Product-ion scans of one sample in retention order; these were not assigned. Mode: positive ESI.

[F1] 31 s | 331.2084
331.2090 100
230.8674 16
254.8687 15
272.8801 6
186.8629 5

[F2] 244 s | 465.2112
465.2116 100
419.2057 20
438.1993 10
437.2168 5

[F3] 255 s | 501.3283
501.3283 100
337.2131 20
382.2338 20
210.1491 16
272.1949 13
354.2388 8
215.1368 6
255.1715 6
355.2457 5
329.2405 5
227.1775 5
182.1526 4
326.2081 4
209.1656 4
272.1631 4
230.1401 4
412.3159 4
200.1509 3

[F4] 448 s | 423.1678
423.1673 100
257.1276 44
189.0290 34

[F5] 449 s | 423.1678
423.1668 100
257.1272 41
189.0286 26

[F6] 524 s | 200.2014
117.9346 100
158.9615 17
116.9263 13
117.9584 9
102.0910 7
200.2019 4
113.9628 4
159.1581 3

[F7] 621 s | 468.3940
368.3520 100
283.1748 66
311.2937 24
177.1119 23
133.0853 22
328.3223 17
412.3811 5
239.1481 4
195.1215 3

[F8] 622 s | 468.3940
368.3519 100
283.1745 73
133.0855 34
311.2950 20
177.1122 20
328.3207 13
412.3799 7
195.1221 5
239.1514 4

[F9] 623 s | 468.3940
283.1750 100
368.3528 53
133.0855 32
177.1121 25
328.3209 10
311.2946 9
239.1488 5
195.1222 5
221.1380 3
151.0962 2

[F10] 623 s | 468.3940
283.1750 100
368.3523 53
133.0857 44
177.1116 27
311.2946 12
328.3209 8
195.1226 6
239.1503 5
221.1373 3
412.3794 2

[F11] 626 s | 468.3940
283.1750 100
133.0855 39
177.1118 25
368.3515 14
195.1233 6
239.1491 6
221.1395 3
311.2944 2
328.3185 2

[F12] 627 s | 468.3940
283.1750 100
133.0857 37
177.1118 25
368.3531 10
195.1226 7
239.1493 5
221.1382 3

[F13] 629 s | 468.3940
283.1751 100
133.0856 38
177.1120 26
195.1223 8
368.3528 7
239.1492 6

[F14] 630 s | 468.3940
283.1749 100
133.0857 40
177.1117 25
368.3515 8
239.1485 6
195.1230 6
221.1379 3

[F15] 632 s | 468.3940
283.1751 100
133.0857 41
177.1115 30
368.3528 12
239.1485 7
195.1217 7
311.2943 3
328.3205 2
221.1385 2

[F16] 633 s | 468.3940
283.1759 100
133.0858 42
368.3526 27
177.1118 22
427.2203 21
328.3191 6
239.1507 5
195.1235 5
311.2949 5

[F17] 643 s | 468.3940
133.0854 100
283.1747 82
451.3628 58
177.1123 57
368.3522 41
257.2465 32
301.2720 13
213.2208 12
239.1482 11
407.3360 9
427.2231 5

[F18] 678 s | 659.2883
659.2857 100
459.2841 15
460.2860 13

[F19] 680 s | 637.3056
637.3056 100
581.2429 79
525.1803 10

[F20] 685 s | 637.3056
637.3062 100
581.2431 85
525.1793 11

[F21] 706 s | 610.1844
355.0701 100
610.1848 34
221.0845 11
281.0516 11
415.0373 5
371.1002 5
577.1282 3
489.0556 3
266.9991 2

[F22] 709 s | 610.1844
355.0701 100
610.1842 35
221.0841 13
281.0513 11
415.0368 5
371.1010 4
577.1236 3
489.0551 2

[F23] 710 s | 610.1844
355.0703 100
610.1844 36
221.0847 14
281.0512 10
371.1013 5
415.0369 5
489.0561 3
577.1274 3
400.9867 2

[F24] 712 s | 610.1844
355.0700 100
610.1846 37
221.0847 13
281.0509 10
371.1006 4
415.0364 4
489.0555 2
577.1257 2

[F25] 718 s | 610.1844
355.0701 100
610.1843 37
221.0846 14
281.0509 10
371.1014 5
415.0364 5
489.0561 2
577.1270 2
400.9858 2
266.9997 2

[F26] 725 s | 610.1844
355.0701 100
610.1844 38
221.0846 13
281.0514 11
371.1009 5
415.0362 4
489.0554 3
577.1266 3

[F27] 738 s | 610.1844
355.0702 100
610.1847 38
221.0844 14
281.0513 11
371.1014 5
415.0364 5
577.1268 3
489.0549 3
266.9994 2

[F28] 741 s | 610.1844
355.0698 100
610.1840 40
221.0840 13
281.0505 10
371.1027 5
415.0375 5
489.0557 3
577.1264 2
400.9830 2

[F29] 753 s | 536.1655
281.0510 100
503.1075 28
415.0368 28
299.0613 11
341.0173 9
519.1396 8
221.0844 8
147.0656 8
495.2671 5
536.1653 5
223.0632 3
297.0822 3
326.9663 3
453.7862 2

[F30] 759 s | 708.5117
663.4540 100
708.5117 32
607.3915 24
551.3291 5

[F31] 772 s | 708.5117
663.4544 100
708.5117 30
607.3913 27
551.3290 6
495.2669 2
663.4960 2

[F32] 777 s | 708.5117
663.4541 100
708.5116 31
607.3912 24
551.3296 5

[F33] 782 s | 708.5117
663.4541 100
708.5119 36
607.3912 22
551.3289 5

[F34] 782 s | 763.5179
101.0708 100
763.5156 40
664.4596 16
100.1120 12
663.4542 6

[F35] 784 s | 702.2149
371.1012 100
429.0885 64
445.1199 51
355.0706 46
297.0822 21
223.0635 20
281.0510 11
341.0174 9
519.1375 3
503.1105 3
221.0856 3

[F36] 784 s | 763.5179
101.0705 100
763.5165 74
664.4559 16
100.1126 8

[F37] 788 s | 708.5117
663.4540 100
708.5111 35
607.3908 21
551.3299 5

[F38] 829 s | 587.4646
587.4649 100
543.4757 1

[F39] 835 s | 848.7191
848.7182 100
283.2634 10
311.2943 10
575.5028 3
551.5037 2
563.5070 1
831.6912 1

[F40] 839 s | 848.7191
848.7187 100
283.2634 11
311.2944 10
575.5022 4
551.5052 2
802.5853 1
814.7008 1

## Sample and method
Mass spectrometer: Shimadzu 9030 QTOF mass spectrometer
Study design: Streptomyces sp. MBT84 was grown on minimal medium agar with or without catechol to test whether catechol elicits expression of biosynthetic gene clusters. Extracts were profiled by LC-MS/MS and molecular networking, alongside medium blanks.
Time: 5 days
Medium: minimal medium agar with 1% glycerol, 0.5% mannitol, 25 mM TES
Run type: medium control
Study: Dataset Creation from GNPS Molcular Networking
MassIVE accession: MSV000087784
